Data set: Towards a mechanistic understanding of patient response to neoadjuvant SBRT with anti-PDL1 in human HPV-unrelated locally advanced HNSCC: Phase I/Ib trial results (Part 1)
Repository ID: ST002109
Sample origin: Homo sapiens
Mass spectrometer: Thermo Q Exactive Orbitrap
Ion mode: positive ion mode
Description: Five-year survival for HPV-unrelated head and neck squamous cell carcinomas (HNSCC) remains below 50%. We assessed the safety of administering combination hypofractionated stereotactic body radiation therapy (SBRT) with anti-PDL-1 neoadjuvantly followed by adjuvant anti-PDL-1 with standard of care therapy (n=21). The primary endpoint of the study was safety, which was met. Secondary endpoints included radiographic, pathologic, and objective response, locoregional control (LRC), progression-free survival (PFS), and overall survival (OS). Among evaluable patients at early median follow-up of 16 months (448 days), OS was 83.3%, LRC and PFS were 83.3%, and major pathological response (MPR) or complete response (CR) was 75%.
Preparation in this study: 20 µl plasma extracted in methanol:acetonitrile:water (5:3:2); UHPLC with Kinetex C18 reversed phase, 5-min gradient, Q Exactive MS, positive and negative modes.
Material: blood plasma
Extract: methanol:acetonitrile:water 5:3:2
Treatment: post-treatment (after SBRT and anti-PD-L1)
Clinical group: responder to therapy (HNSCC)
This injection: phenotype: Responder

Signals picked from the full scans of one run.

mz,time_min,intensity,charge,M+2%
167.998,3.83,1.7e6,1,-
205.082,3.83,1.6e6,-,-
139.018,3.83,1.6e6,1,-
119.082,3.83,1.4e6,1,-
524.372,3.83,1.4e6,1,6
184.073,3.83,1.1e6,-,-
130.522,3.83,1.0e6,-,-
343.285,3.83,1.0e6,2,-
149.988,3.83,7.0e5,-,-
97.077,3.83,6.9e5,-,-
194.525,3.83,6.2e5,-,-
178.991,3.83,4.1e5,-,-
468.308,3.83,3.4e5,1,-
83.061,3.83,7.6e7,1,-
102.055,3.83,1.5e6,-,-
111.021,3.83,1.1e6,-,-
195.993,3.83,1.1e6,-,-
104.107,3.83,7.1e5,-,-
131.534,3.83,5.7e5,-,-
112.018,3.83,4.0e5,-,-
102.128,3.83,3.4e5,-,-
84.081,3.84,2.4e6,-,-
110.020,3.84,1.4e6,-,-
174.012,3.84,7.3e5,-,-
522.355,3.85,6.2e6,1,-
74.097,3.86,1.9e6,1,-
369.351,3.86,7.1e5,1,-
378.041,3.86,5.5e5,-,-
497.343,3.86,5.2e5,-,-
97.992,3.86,4.2e5,-,-
337.014,3.86,4.2e5,-,-
140.951,3.86,3.8e5,-,-
74.061,3.90,5.4e5,-,-
84.045,3.91,4.4e5,-,-
317.056,3.92,1.7e6,1,-
342.014,3.92,1.5e6,1,-
371.020,3.92,7.0e5,-,-
84.058,3.92,6.4e5,-,-
129.066,3.92,5.8e5,-,-
116.071,3.92,3.2e5,-,-
84.045,3.94,4.4e5,-,-
177.087,3.96,2.0e7,1,-
187.071,3.96,4.6e6,1,-
159.076,3.96,1.5e6,-,-
130.050,3.96,1.2e6,-,-
104.107,3.96,6.8e5,-,-
74.061,3.96,5.3e5,-,-
127.039,3.96,4.9e5,-,-
88.040,3.96,3.3e5,-,-
109.522,3.98,1.8e6,-,-
153.993,3.98,6.9e5,-,-
166.026,3.98,4.1e5,-,-
126.972,3.98,4.0e5,-,-
194.027,3.98,3.5e5,-,-
123.041,4.01,4.7e5,-,-
290.307,4.02,3.2e5,-,-
186.539,4.03,1.9e6,-,-
102.055,4.03,9.8e5,-,-
134.045,4.03,6.7e5,-,-
74.061,4.03,5.6e5,-,-
119.082,4.03,5.3e5,-,-
131.082,4.03,5.1e5,-,-
88.040,4.03,4.3e5,-,-
293.097,4.04,2.4e8,1,2
235.092,4.04,2.0e7,1,1
160.060,4.04,6.4e6,1,1
176.055,4.04,4.3e5,-,-
217.082,4.04,4.2e5,-,-
143.081,4.04,4.2e5,-,-
114.055,4.04,3.8e5,-,-
137.046,4.04,3.3e5,-,-
175.012,4.04,1.0e6,2,-
351.012,4.04,5.7e5,1,14
329.030,4.04,5.7e5,1,-
195.526,4.04,5.1e5,-,-
76.040,4.06,9.0e5,-,-
74.061,4.06,5.0e5,-,-
346.009,4.08,2.1e7,1,2
638.099,4.08,4.5e6,1,7
132.066,4.08,2.1e6,-,-
349.017,4.08,1.5e6,1,-
344.014,4.08,1.4e6,1,-
302.019,4.08,1.2e6,-,-
247.092,4.08,8.9e5,1,-
104.107,4.08,8.6e5,-,-
930.190,4.08,8.4e5,1,14
367.991,4.08,6.4e5,-,-
691.010,4.08,5.8e5,1,-
580.094,4.08,4.9e5,-,-
522.089,4.08,4.4e5,1,-
176.010,4.08,4.1e5,-,-
381.985,4.12,6.5e5,-,-
131.082,4.12,3.6e5,-,-
102.055,4.15,7.3e5,-,-
131.082,4.17,4.3e5,-,-
134.045,4.17,4.2e5,-,-
189.087,4.20,2.3e6,-,-
110.020,4.20,1.1e6,-,-
113.060,4.20,4.1e5,-,-
102.055,4.22,6.4e5,-,-
104.107,4.23,1.4e6,-,-
74.097,4.23,7.4e5,1,-
84.045,4.24,5.3e5,-,-
175.031,4.25,3.8e5,-,-
102.055,4.27,5.9e5,-,-
145.049,4.29,5.8e5,-,-
104.107,4.34,1.9e6,1,-
315.079,4.38,9.1e6,1,-
331.044,4.38,4.9e5,-,-
331.053,4.38,4.7e5,1,10
104.107,4.51,1.6e6,-,-
127.039,4.57,1.8e6,1,12
129.055,4.57,3.8e5,-,-
154.086,4.57,3.4e5,-,-
143.034,4.58,6.0e5,1,-
104.107,4.66,1.9e6,1,-
110.060,4.66,6.4e5,1,10
130.086,4.66,5.8e5,-,-
154.086,4.66,3.9e5,-,-
84.045,4.67,8.1e5,-,-
86.097,4.67,4.8e5,-,-
143.034,4.88,6.9e5,1,12
110.060,4.88,6.6e5,1,11
130.086,4.88,5.9e5,1,-
154.086,4.88,4.4e5,1,-
129.055,4.88,4.3e5,-,-
